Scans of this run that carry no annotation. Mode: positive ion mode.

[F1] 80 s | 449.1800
BIG PEAKS (30-100%): 224.055 287.055 433.207 155.070 196.060
MID-SIZE PEAKS (5-30%): 242.070 288.063 225.062 217.111 173.082 181.039
SMALL PEAKS (0-5%): 124.040 153.056

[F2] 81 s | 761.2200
BIG PEAKS (30-100%): 178.050 196.060
MID-SIZE PEAKS (5-30%): 224.055 208.061 179.053 150.055 242.066 197.064

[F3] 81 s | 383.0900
BIG PEAKS (30-100%): 185.042 221.042 85.029 323.093
MID-SIZE PEAKS (5-30%): 176.073 220.061 97.030 177.056 166.052 145.030 127.040 294.032 312.043 221.081

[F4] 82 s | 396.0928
BIG PEAKS (30-100%): 396.091 185.042 231.048
MID-SIZE PEAKS (5-30%): 234.037 203.053 352.100 186.048 324.109 177.057
SMALL PEAKS (0-5%): 235.062

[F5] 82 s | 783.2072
BIG PEAKS (30-100%): 380.095 426.101
MID-SIZE PEAKS (5-30%): 185.042 381.106 410.106 231.051 427.111 218.046 382.116

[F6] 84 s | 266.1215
BIG PEAKS (30-100%): 204.102 147.044 194.045
MID-SIZE PEAKS (5-30%): 250.034 178.050 205.105 222.040 222.080 150.055 136.076 204.074 148.048

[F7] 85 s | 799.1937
BIG PEAKS (30-100%): 426.101 185.045 396.091 231.048
MID-SIZE PEAKS (5-30%): 427.115 203.055 410.112 191.058 312.041 411.127 294.032 224.058
SMALL PEAKS (0-5%): 616.595 722.886

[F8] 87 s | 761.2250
BIG PEAKS (30-100%): 178.050 196.060
MID-SIZE PEAKS (5-30%): 224.055 208.060 179.053 150.055 242.066
SMALL PEAKS (0-5%): 197.064

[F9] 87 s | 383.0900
BIG PEAKS (30-100%): 185.042 221.043
MID-SIZE PEAKS (5-30%): 85.029 323.087 177.055 178.053 166.050 220.133 176.071 97.030 220.061 127.041 145.030 312.043

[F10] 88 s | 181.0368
BIG PEAKS (30-100%): 181.037 164.034 166.014 136.039 113.964 120.081 131.976
MID-SIZE PEAKS (5-30%): 159.969 136.078 141.959 135.057 167.020 137.049 95.014

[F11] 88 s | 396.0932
BIG PEAKS (30-100%): 185.042 231.048
MID-SIZE PEAKS (5-30%): 396.093 203.053 186.049 169.049 379.095
SMALL PEAKS (0-5%): 232.055 216.030 177.057

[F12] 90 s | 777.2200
BIG PEAKS (30-100%): 224.055 196.060 194.045 166.050 178.050 242.066
MID-SIZE PEAKS (5-30%): 212.055 181.037 225.059 195.048 208.061 153.055 197.064
SMALL PEAKS (0-5%): 167.053

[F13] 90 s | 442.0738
BIG PEAKS (30-100%): 208.060
MID-SIZE PEAKS (5-30%): 312.038 294.028 396.061 185.042 279.089 270.034 397.117 233.082 192.042 252.020 398.116 336.044 282.064

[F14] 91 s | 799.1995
BIG PEAKS (30-100%): 426.101 185.042 231.047
MID-SIZE PEAKS (5-30%): 396.094 427.104 203.053 442.073 191.055 410.114 380.101 218.045

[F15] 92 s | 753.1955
BIG PEAKS (30-100%): 380.095
MID-SIZE PEAKS (5-30%): 381.098 218.043 185.042 396.091 382.110

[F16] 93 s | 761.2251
BIG PEAKS (30-100%): 178.050 196.061
MID-SIZE PEAKS (5-30%): 224.055 208.061 179.053 150.055 242.066
SMALL PEAKS (0-5%): 197.064

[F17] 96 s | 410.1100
BIG PEAKS (30-100%): 410.106 248.053
MID-SIZE PEAKS (5-30%): 185.042
SMALL PEAKS (0-5%): 249.061 266.987 203.055 176.034 230.045 367.105 248.029

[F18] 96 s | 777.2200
BIG PEAKS (30-100%): 224.055 194.045 196.061 166.050
MID-SIZE PEAKS (5-30%): 242.066 212.055 178.050 225.059 181.037 195.048 197.064 208.060 153.054 167.054

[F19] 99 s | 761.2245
BIG PEAKS (30-100%): 178.050 196.060
MID-SIZE PEAKS (5-30%): 224.055 208.060 179.053 150.055 242.066
SMALL PEAKS (0-5%): 194.045 226.071 197.064 166.050

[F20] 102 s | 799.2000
BIG PEAKS (30-100%): 426.100 185.042 231.047
MID-SIZE PEAKS (5-30%): 427.104 396.092 203.052 191.055 186.046

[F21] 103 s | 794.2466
BIG PEAKS (30-100%): 224.055 196.060 242.066
MID-SIZE PEAKS (5-30%): 194.045 166.050 225.059 212.055 181.037 197.064 243.069

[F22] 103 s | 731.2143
BIG PEAKS (30-100%): 178.050
MID-SIZE PEAKS (5-30%): 196.060 194.045 166.050 150.055 179.053 212.055

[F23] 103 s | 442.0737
BIG PEAKS (30-100%): 442.074 185.042 206.046 178.052 294.033
MID-SIZE PEAKS (5-30%): 396.066 270.032 127.040 186.051 193.048 336.043 312.042 85.030 397.070

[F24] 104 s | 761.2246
BIG PEAKS (30-100%): 178.050 196.060
MID-SIZE PEAKS (5-30%): 224.055 208.060 179.053 150.055 194.045 242.066 166.050
SMALL PEAKS (0-5%): 226.071 197.064

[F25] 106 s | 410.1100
BIG PEAKS (30-100%): 410.106
MID-SIZE PEAKS (5-30%): 248.053 185.042
SMALL PEAKS (0-5%): 249.055 176.034 203.055 85.030 248.030

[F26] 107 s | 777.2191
BIG PEAKS (30-100%): 224.055 194.045 166.050 196.060
MID-SIZE PEAKS (5-30%): 242.066 212.055 225.059 178.050 181.037 195.048
SMALL PEAKS (0-5%): 197.064 167.053

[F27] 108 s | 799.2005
BIG PEAKS (30-100%): 426.100 185.042 231.047
MID-SIZE PEAKS (5-30%): 427.104 396.091 203.053 264.048 191.055

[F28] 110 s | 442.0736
BIG PEAKS (30-100%): 442.075 185.045 178.053
MID-SIZE PEAKS (5-30%): 206.046 312.043 172.099 85.030 382.118 161.022 127.040 412.103 270.033 150.056 166.051

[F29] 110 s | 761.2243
BIG PEAKS (30-100%): 178.050 196.060 224.055
MID-SIZE PEAKS (5-30%): 208.060 179.053 150.055 242.066 194.045 166.050 226.071
SMALL PEAKS (0-5%): 225.059 197.064

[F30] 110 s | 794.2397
BIG PEAKS (30-100%): 224.055 196.060 242.066
MID-SIZE PEAKS (5-30%): 194.045 212.055 166.050 225.059 181.037 426.100 243.069 197.064
SMALL PEAKS (0-5%): 208.061 153.054 185.042

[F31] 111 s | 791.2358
BIG PEAKS (30-100%): 208.060 224.055
MID-SIZE PEAKS (5-30%): 226.071 196.060 209.064 242.066 180.065 178.050 225.059

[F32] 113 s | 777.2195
BIG PEAKS (30-100%): 224.055 194.045 166.050 196.060 212.055
MID-SIZE PEAKS (5-30%): 242.066 178.050 225.059 181.037 195.048 167.053 197.064 153.054
SMALL PEAKS (0-5%): 208.060

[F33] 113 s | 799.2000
BIG PEAKS (30-100%): 426.100 185.042 231.047
MID-SIZE PEAKS (5-30%): 411.126 427.104 396.091 203.053 191.055 186.046 410.106 412.129
SMALL PEAKS (0-5%): 493.279

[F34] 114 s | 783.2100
BIG PEAKS (30-100%): 380.095 411.126 410.106 426.101
MID-SIZE PEAKS (5-30%): 185.042 381.098 231.047 218.042 427.104 248.053 203.052 412.135
SMALL PEAKS (0-5%): 191.055

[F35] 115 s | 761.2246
BIG PEAKS (30-100%): 178.050 196.060 208.060
MID-SIZE PEAKS (5-30%): 224.055 179.053 150.055 194.045 226.071 166.050
SMALL PEAKS (0-5%): 242.066 197.064

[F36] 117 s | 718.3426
BIG PEAKS (30-100%): 493.281 494.284
MID-SIZE PEAKS (5-30%): 265.086 178.050 155.118 229.202 251.070 179.054 464.255
SMALL PEAKS (0-5%): 98.097 495.287

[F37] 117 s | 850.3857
BIG PEAKS (30-100%): 493.281 494.284
MID-SIZE PEAKS (5-30%): 265.086 155.118 229.202 251.070
SMALL PEAKS (0-5%): 464.254 98.097 214.191

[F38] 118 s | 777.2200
BIG PEAKS (30-100%): 224.055 194.045 166.050 196.060 212.055
MID-SIZE PEAKS (5-30%): 242.066 178.050 208.060 225.059 181.037 195.048 197.064 167.053 153.054

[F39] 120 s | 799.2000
BIG PEAKS (30-100%): 426.101 185.042 231.048
MID-SIZE PEAKS (5-30%): 427.105 203.052 191.055 396.093 410.105 411.110 178.050 186.049 442.084
SMALL PEAKS (0-5%): 495.307 232.054

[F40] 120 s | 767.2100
BIG PEAKS (30-100%): 410.106 380.095
MID-SIZE PEAKS (5-30%): 185.042 396.091 411.109 248.053 231.047 381.098 203.053

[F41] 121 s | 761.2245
BIG PEAKS (30-100%): 178.050 208.060 196.060
MID-SIZE PEAKS (5-30%): 224.055 179.053 150.055 194.045 226.071 166.050
SMALL PEAKS (0-5%): 242.066 209.064 197.064 212.055 180.066

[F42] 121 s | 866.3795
BIG PEAKS (30-100%): 493.281 494.284
MID-SIZE PEAKS (5-30%): 265.086 155.118 251.070 98.097
SMALL PEAKS (0-5%): 229.202 214.191 495.287

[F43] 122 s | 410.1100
BIG PEAKS (30-100%): 410.106 248.053
MID-SIZE PEAKS (5-30%): 185.042 176.032
SMALL PEAKS (0-5%): 249.056 203.056 176.072 248.030

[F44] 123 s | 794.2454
BIG PEAKS (30-100%): 224.055 196.060 242.066
MID-SIZE PEAKS (5-30%): 194.045 166.050 225.059 212.055 181.037 197.064 243.069
SMALL PEAKS (0-5%): 153.054

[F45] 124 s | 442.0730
BIG PEAKS (30-100%): 185.042 442.075 178.050 206.043
MID-SIZE PEAKS (5-30%): 186.047 425.075 196.062

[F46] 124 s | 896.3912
BIG PEAKS (30-100%): 493.281 494.284
MID-SIZE PEAKS (5-30%): 265.086 155.118 251.070 229.202 464.254
SMALL PEAKS (0-5%): 98.097 495.286 493.212

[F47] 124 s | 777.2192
BIG PEAKS (30-100%): 194.045 224.055 166.050 196.060 212.055
MID-SIZE PEAKS (5-30%): 242.066 225.059 181.037 195.048 167.053 197.064 153.054
SMALL PEAKS (0-5%): 123.044 213.059

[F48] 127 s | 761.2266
BIG PEAKS (30-100%): 178.050 196.060
MID-SIZE PEAKS (5-30%): 224.055 179.053 150.055 208.064 493.280 242.066
SMALL PEAKS (0-5%): 197.064

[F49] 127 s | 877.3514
BIG PEAKS (30-100%): 493.281 494.284
MID-SIZE PEAKS (5-30%): 265.086 155.118 229.202 464.255 251.070
SMALL PEAKS (0-5%): 98.097 450.239

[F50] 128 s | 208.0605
BIG PEAKS (30-100%): 180.066 208.064 178.050 166.050 193.037 149.062
MID-SIZE PEAKS (5-30%): 137.047 165.042 121.065 183.055 163.027 106.042 182.027 177.055

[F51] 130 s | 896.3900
BIG PEAKS (30-100%): 493.281 494.284
MID-SIZE PEAKS (5-30%): 265.086 155.118 251.070 464.254 229.202
SMALL PEAKS (0-5%): 495.287

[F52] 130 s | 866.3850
BIG PEAKS (30-100%): 493.281 494.284
MID-SIZE PEAKS (5-30%): 265.086 155.120 229.202 251.070 464.255 196.064
SMALL PEAKS (0-5%): 495.286

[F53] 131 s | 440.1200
BIG PEAKS (30-100%): 409.098 246.037 169.047 185.042 157.047 113.021 141.052
MID-SIZE PEAKS (5-30%): 97.028 95.011 410.102 96.019 125.021 127.037 186.050

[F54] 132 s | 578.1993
BIG PEAKS (30-100%): 203.081
MID-SIZE PEAKS (5-30%): 157.076 342.145 204.085 325.118 140.071 196.064 214.071 343.150 166.050
SMALL PEAKS (0-5%): 150.055 578.198 326.123

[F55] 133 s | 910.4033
BIG PEAKS (30-100%): 493.281 494.284
MID-SIZE PEAKS (5-30%): 265.086 155.118 251.070 229.202 464.254

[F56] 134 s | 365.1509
BIG PEAKS (30-100%): 265.086 119.049 120.058
MID-SIZE PEAKS (5-30%): 266.089 348.281 91.056 191.073 330.269 145.030 312.254 95.086
SMALL PEAKS (0-5%): 247.079 121.102 81.071

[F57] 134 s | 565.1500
BIG PEAKS (30-100%): 166.050 379.081 325.071 409.092 194.048 427.102 349.070 391.080 295.060
MID-SIZE PEAKS (5-30%): 337.070 511.124 307.060 397.091 529.134

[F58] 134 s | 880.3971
BIG PEAKS (30-100%): 493.281 494.284
MID-SIZE PEAKS (5-30%): 265.086 155.118 229.202 251.070 464.254
SMALL PEAKS (0-5%): 98.097 495.287

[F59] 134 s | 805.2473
BIG PEAKS (30-100%): 166.050 196.060
MID-SIZE PEAKS (5-30%): 194.045 224.055 181.037 226.071 167.053 197.064 225.062 153.055
SMALL PEAKS (0-5%): 123.044 137.047 256.082 195.051

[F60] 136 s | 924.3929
BIG PEAKS (30-100%): 493.281 494.284
MID-SIZE PEAKS (5-30%): 265.086 166.050 155.118 229.203 251.075
SMALL PEAKS (0-5%): 98.098 194.048

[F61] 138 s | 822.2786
BIG PEAKS (30-100%): 196.060 224.055 166.050
MID-SIZE PEAKS (5-30%): 256.081 181.037 225.062 197.064 194.045 226.071 153.055
SMALL PEAKS (0-5%): 167.053

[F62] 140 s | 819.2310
BIG PEAKS (30-100%): 166.050
MID-SIZE PEAKS (5-30%): 194.045 224.055 226.071 196.060 208.060 167.053

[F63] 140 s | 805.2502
BIG PEAKS (30-100%): 166.050 196.060
MID-SIZE PEAKS (5-30%): 194.045 224.055 226.071 181.037 167.053 197.064 153.054 225.062
SMALL PEAKS (0-5%): 123.044 195.050

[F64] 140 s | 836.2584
BIG PEAKS (30-100%): 166.050 224.055 196.060 194.045
MID-SIZE PEAKS (5-30%): 226.071 242.066 225.059 167.053 181.037
SMALL PEAKS (0-5%): 195.050 197.064

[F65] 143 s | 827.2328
BIG PEAKS (30-100%): 409.098 379.087 185.042 410.103
MID-SIZE PEAKS (5-30%): 440.116 246.037 231.047 169.047 157.047 113.021 96.019 186.050 128.045 97.026

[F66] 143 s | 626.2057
BIG PEAKS (30-100%): 379.087
MID-SIZE PEAKS (5-30%): 185.042 231.047 380.091 285.087 169.047 410.105 157.047 96.019 113.021 141.052 125.021 95.012 97.028

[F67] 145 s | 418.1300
BIG PEAKS (30-100%): 196.060
MID-SIZE PEAKS (5-30%): 181.037 137.047 153.055 197.064 224.055 225.063 166.050 194.045

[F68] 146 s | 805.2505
BIG PEAKS (30-100%): 166.050 196.060
MID-SIZE PEAKS (5-30%): 194.045 224.055 181.037 167.053 226.071 197.064 225.062 153.055
SMALL PEAKS (0-5%): 137.047 256.081 195.051 123.044

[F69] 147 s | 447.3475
BIG PEAKS (30-100%): 166.050 224.055 287.055 194.045 196.061
MID-SIZE PEAKS (5-30%): 85.030 287.129 233.157 127.040 285.129
SMALL PEAKS (0-5%): 184.063 97.030 123.046 226.075

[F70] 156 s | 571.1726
BIG PEAKS (30-100%): 151.039
MID-SIZE PEAKS (5-30%): 169.049 391.104 152.044 153.079 295.082 313.092 181.050 224.059
SMALL PEAKS (0-5%): 184.043

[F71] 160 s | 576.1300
BIG PEAKS (30-100%): 576.132
MID-SIZE PEAKS (5-30%): 301.071 264.048 335.074 166.050 177.057 194.048
SMALL PEAKS (0-5%): 127.040 493.289 151.041 211.100 265.056 85.030 161.061

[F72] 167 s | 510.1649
BIG PEAKS (30-100%): 302.102 330.097
MID-SIZE PEAKS (5-30%): 303.105 237.076 238.079 331.101 348.109 302.070
SMALL PEAKS (0-5%): 177.057 209.081 85.030 287.079

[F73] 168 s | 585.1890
BIG PEAKS (30-100%): 181.049
MID-SIZE PEAKS (5-30%): 182.053 199.060 166.050 325.091
SMALL PEAKS (0-5%): 155.070 343.102

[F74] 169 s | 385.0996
BIG PEAKS (30-100%): 166.050 195.053 211.042
MID-SIZE PEAKS (5-30%): 167.054 178.052 169.032 201.058 127.039
SMALL PEAKS (0-5%): 155.016 196.057

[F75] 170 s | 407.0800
BIG PEAKS (30-100%): 169.047 215.037
MID-SIZE PEAKS (5-30%): 141.052 185.042 200.017 181.125 170.053 197.045
SMALL PEAKS (0-5%): 155.034 211.136 166.052

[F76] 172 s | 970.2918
BIG PEAKS (30-100%): 151.039
MID-SIZE PEAKS (5-30%): 169.050 181.049 313.091 295.081 152.042 166.050
SMALL PEAKS (0-5%): 125.060

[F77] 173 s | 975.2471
BIG PEAKS (30-100%): 560.137 561.140
MID-SIZE PEAKS (5-30%): 248.053 335.073
SMALL PEAKS (0-5%): 151.041 562.144

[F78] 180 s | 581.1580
BIG PEAKS (30-100%): 166.050 138.055
MID-SIZE PEAKS (5-30%): 194.048 110.060 167.056 127.039 177.055
SMALL PEAKS (0-5%): 151.041

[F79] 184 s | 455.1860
BIG PEAKS (30-100%): 455.188
MID-SIZE PEAKS (5-30%): 120.081 237.124 177.058 191.146
SMALL PEAKS (0-5%): 133.103 394.169 85.029 232.072 127.040 107.050 97.030 137.098 209.157

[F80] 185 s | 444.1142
BIG PEAKS (30-100%): 166.050
MID-SIZE PEAKS (5-30%): 208.061 127.039 109.030 194.048 167.054 149.047 165.042 95.051 219.141 137.062 125.061 247.137 195.055

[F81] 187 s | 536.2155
BIG PEAKS (30-100%): 237.076 151.039 302.102 177.055
MID-SIZE PEAKS (5-30%): 191.070 330.097 149.060 209.084 238.080 181.049 148.052 169.052 121.065 127.039

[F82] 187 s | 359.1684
BIG PEAKS (30-100%): 359.168 287.146
MID-SIZE PEAKS (5-30%): 214.050 215.126 288.086 288.149 102.092 133.067 123.118
SMALL PEAKS (0-5%): 178.053 270.080 81.071 137.062

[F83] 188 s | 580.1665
BIG PEAKS (30-100%): 177.055
MID-SIZE PEAKS (5-30%): 145.028 166.050 178.058 207.065 321.097
SMALL PEAKS (0-5%): 224.055 339.108

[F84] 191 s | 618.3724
BIG PEAKS (30-100%): 131.070
MID-SIZE PEAKS (5-30%): 103.077 85.030 117.091 137.060 132.074 439.288 189.112 127.039 177.057 175.133 161.062
SMALL PEAKS (0-5%): 109.030 447.357

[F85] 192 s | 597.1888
BIG PEAKS (30-100%): 177.055
MID-SIZE PEAKS (5-30%): 145.029 178.058 166.050 224.056 207.065
SMALL PEAKS (0-5%): 161.060 194.045 321.103

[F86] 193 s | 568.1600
BIG PEAKS (30-100%): 151.039 181.050
MID-SIZE PEAKS (5-30%): 219.102 169.050 165.057 152.043 177.055 189.094 265.107 295.081 109.029 127.041 85.030 97.030

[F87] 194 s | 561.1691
BIG PEAKS (30-100%): 169.047 530.151 336.106 234.074 147.066 192.063
MID-SIZE PEAKS (5-30%): 141.054 531.155 337.111 127.041 190.027 320.111 382.111 85.030

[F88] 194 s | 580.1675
BIG PEAKS (30-100%): 177.055
MID-SIZE PEAKS (5-30%): 207.065 145.028 178.058 175.039 224.055 332.279 321.097
SMALL PEAKS (0-5%): 194.045

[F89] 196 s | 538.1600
BIG PEAKS (30-100%): 151.039
MID-SIZE PEAKS (5-30%): 169.050 152.071 152.043 295.081 166.050 125.060
SMALL PEAKS (0-5%): 81.034

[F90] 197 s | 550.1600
BIG PEAKS (30-100%): 177.055
MID-SIZE PEAKS (5-30%): 145.029 178.059 194.045 161.060 163.039 301.112
SMALL PEAKS (0-5%): 151.039

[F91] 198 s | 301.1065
BIG PEAKS (30-100%): 161.060
MID-SIZE PEAKS (5-30%): 269.080 137.062 162.063 181.050 133.065 105.072 151.040 256.100
SMALL PEAKS (0-5%): 241.090 81.071 123.118 270.090

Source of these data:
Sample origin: Zea mays
Instrument: Q-Exactive
Sample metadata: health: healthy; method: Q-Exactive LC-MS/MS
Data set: 3D-Maize I
Repository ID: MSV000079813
